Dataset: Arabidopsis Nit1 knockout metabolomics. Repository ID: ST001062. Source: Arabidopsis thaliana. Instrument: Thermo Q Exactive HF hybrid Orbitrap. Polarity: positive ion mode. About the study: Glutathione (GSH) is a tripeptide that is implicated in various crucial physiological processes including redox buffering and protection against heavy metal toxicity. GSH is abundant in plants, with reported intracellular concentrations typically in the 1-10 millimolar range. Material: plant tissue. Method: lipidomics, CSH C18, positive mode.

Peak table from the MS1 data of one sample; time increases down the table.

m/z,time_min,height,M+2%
217.1954,8.32,3.0e6,-
191.1796,8.32,3.0e6,-
203.1798,8.32,2.7e6,-
395.3679,8.32,2.4e6,-
236.1679,8.32,2.3e6,-
177.1641,8.32,2.2e6,-
273.2581,8.32,2.2e6,-
231.2111,8.32,2.2e6,-
205.1954,8.32,2.1e6,-
749.6233,8.32,2.0e6,27
545.5088,8.32,1.7e6,-
285.2582,8.32,1.6e6,-
353.3209,8.32,1.3e6,-
135.1170,8.32,1.2e6,-
137.1326,8.32,1.1e6,-
457.3837,8.32,8.7e5,-
161.1327,8.32,8.7e5,-
717.0181,8.32,7.9e5,-
261.2582,8.32,7.4e5,-
159.1170,8.32,7.3e5,-
304.2126,8.32,7.3e5,-
694.7506,8.32,6.6e5,-
229.1955,8.32,6.3e5,-
571.5242,8.32,6.1e5,-
190.1673,8.32,5.3e5,-
215.1799,8.32,5.1e5,-
233.2268,8.32,5.0e5,-
341.3209,8.33,4.1e6,-
327.3051,8.33,3.1e6,-
259.2424,8.33,2.2e6,-
743.6827,8.33,1.7e6,-
489.4462,8.33,1.1e6,-
355.3365,8.33,1.0e6,-
219.2110,8.33,9.2e5,-
299.2738,8.33,7.3e5,-
543.4935,8.33,6.8e5,-
147.1170,8.33,6.5e5,-
450.4179,8.33,6.2e5,-
435.3991,8.33,5.8e5,-
179.1697,8.33,5.1e6,-
179.4152,8.33,4.1e6,-
477.4463,8.33,4.0e6,5
179.4203,8.33,2.6e6,-
531.4934,8.33,2.0e6,-
744.7030,8.33,1.2e6,-
461.4150,8.33,1.2e6,-
421.3833,8.33,1.1e6,-
159.0306,8.33,9.2e5,-
740.6956,8.33,9.1e5,-
713.6451,8.33,7.6e5,-
121.1013,8.33,5.6e5,-
409.3835,8.34,3.6e6,-
189.1640,8.34,2.3e6,-
449.4146,8.34,1.0e6,-
491.4620,8.34,9.9e5,-
693.7946,8.34,9.7e5,-
475.4306,8.34,8.8e5,-
170.4055,8.34,6.6e5,-
367.3366,8.34,6.4e5,-
517.4773,8.34,6.4e5,-
850.6185,8.34,4.0e6,27
737.6005,8.34,3.1e6,-
381.3521,8.34,3.0e6,-
149.1327,8.34,2.7e6,-
863.6747,8.34,2.4e6,-
599.5555,8.34,2.2e6,-
463.4308,8.34,1.8e6,-
163.1483,8.34,1.8e6,-
245.2267,8.34,1.4e6,-
271.2425,8.34,1.3e6,-
257.2267,8.34,1.3e6,-
313.2894,8.34,1.1e6,-
188.0550,8.34,1.0e6,-
393.3522,8.34,9.9e5,-
133.1014,8.34,7.7e5,-
652.5670,8.34,7.5e5,-
180.4034,8.34,7.3e5,-
218.1987,8.34,6.7e5,-
175.1483,8.34,6.5e5,-
260.2457,8.34,5.5e5,-
123.1171,8.34,5.3e5,-
713.5872,8.34,5.3e5,-
676.6042,8.35,3.9e6,16
339.3053,8.35,8.8e5,-
716.3178,8.35,6.3e5,-
745.7065,8.36,6.2e5,-
803.7114,8.37,1.1e6,-
779.5851,8.37,6.4e5,-
141.0006,8.38,4.2e6,-
214.1021,8.38,1.2e6,-
798.7555,8.39,6.4e5,-
784.5495,8.39,5.5e5,-
293.2115,8.39,5.0e5,-
245.0655,8.41,5.3e6,-
245.3155,8.41,4.7e6,-
245.5651,8.41,4.6e6,-
1031.2900,8.41,3.7e6,67
1009.2903,8.41,3.6e6,31
1008.2927,8.41,3.4e6,-
981.4000,8.41,3.0e6,52
245.0736,8.41,3.0e6,-
1007.2900,8.41,2.8e6,-
698.5889,8.41,2.8e6,-
245.8149,8.41,2.7e6,-
245.3236,8.41,2.7e6,-
245.5731,8.41,2.6e6,-
966.2557,8.41,1.8e6,38
1052.3586,8.41,1.8e6,-
965.2554,8.41,1.7e6,-
245.8230,8.41,1.7e6,-
1050.3576,8.41,1.5e6,-
423.3990,8.41,1.1e6,-
191.0705,8.41,1.0e6,-
817.6123,8.41,8.6e5,-
969.2535,8.41,8.6e5,-
225.0431,8.41,6.1e5,-
679.6183,8.41,5.9e5,-
1037.3427,8.41,5.8e5,-
129.1024,8.41,5.4e5,-
299.0622,8.41,5.0e5,-
981.3254,8.42,3.3e6,-
302.1449,8.44,2.0e6,-
719.6114,8.44,1.2e6,-
1024.8025,8.44,7.3e5,-
414.2701,8.44,6.6e5,-
741.6169,8.44,5.6e5,-
209.0811,8.45,1.2e6,-
697.6297,8.45,1.1e6,-
869.6635,8.45,4.9e5,-
658.6138,8.45,9.2e5,-
638.5881,8.47,1.4e6,7
865.7136,8.47,6.8e5,-
902.5897,8.47,5.6e5,20
696.6879,8.48,2.2e6,14
216.1545,8.48,6.9e5,-
719.6734,8.48,6.2e5,-
951.7386,8.48,5.6e5,30
660.6302,8.50,8.7e5,-
708.6881,8.51,8.8e5,-
817.6120,8.52,5.0e6,17
795.6302,8.52,4.4e6,22
895.6801,8.52,3.3e6,22
214.0994,8.52,9.9e5,-
800.7294,8.52,9.5e5,-
840.6886,8.52,9.0e5,22
912.7670,8.52,7.1e5,14
839.6686,8.52,4.8e5,-
214.1020,8.55,1.1e6,-
214.0805,8.55,1.6e6,-
240.2689,8.55,1.1e6,-
666.5834,8.56,3.4e6,13
718.6876,8.56,1.1e6,18
214.0743,8.56,5.5e5,-
836.7298,8.57,1.0e6,23
597.4890,8.58,1.5e6,-
599.5047,8.59,1.4e6,-
522.5618,8.59,1.3e6,-
747.6093,8.59,5.4e5,-
766.6514,8.60,3.4e6,-
710.6461,8.60,1.6e6,-
749.6232,8.60,6.8e5,-
938.7833,8.63,1.1e6,29
941.6536,8.63,9.7e5,-
715.6020,8.63,8.6e5,-
626.5884,8.63,6.9e5,-
398.3871,8.63,6.0e5,-
131.1626,8.65,2.1e6,-
214.1016,8.65,1.3e6,-
324.2174,8.65,2.7e6,-
413.2670,8.65,2.3e6,-
397.3837,8.65,1.8e6,-
395.3679,8.65,1.2e6,-
712.6617,8.65,1.1e6,7
851.6749,8.65,8.1e5,18
942.6563,8.65,7.1e5,-
436.3426,8.65,6.1e5,-
681.6352,8.65,5.5e5,-
846.7198,8.65,5.1e5,-
1015.8094,8.65,4.8e5,-
675.5896,8.66,1.0e6,-
445.3683,8.66,6.9e5,-
670.6361,8.68,8.9e5,-
1040.2842,8.68,7.7e5,105
383.3678,8.68,6.1e5,-
1016.8472,8.68,1.8e6,31
439.3942,8.68,1.0e6,-
739.6016,8.68,1.0e6,22
792.6126,8.68,7.6e5,-
635.5987,8.68,5.3e5,-
926.7583,8.68,4.8e5,-
734.6460,8.69,8.0e5,21
214.1057,8.69,7.2e5,-
421.3836,8.70,8.5e5,-
751.6395,8.71,4.7e6,17
750.6313,8.71,1.3e6,-
295.2274,8.71,1.0e6,-
772.6140,8.71,9.9e5,-
191.1070,8.71,9.7e5,-
151.0756,8.71,7.4e5,-
160.0759,8.71,8.7e5,-
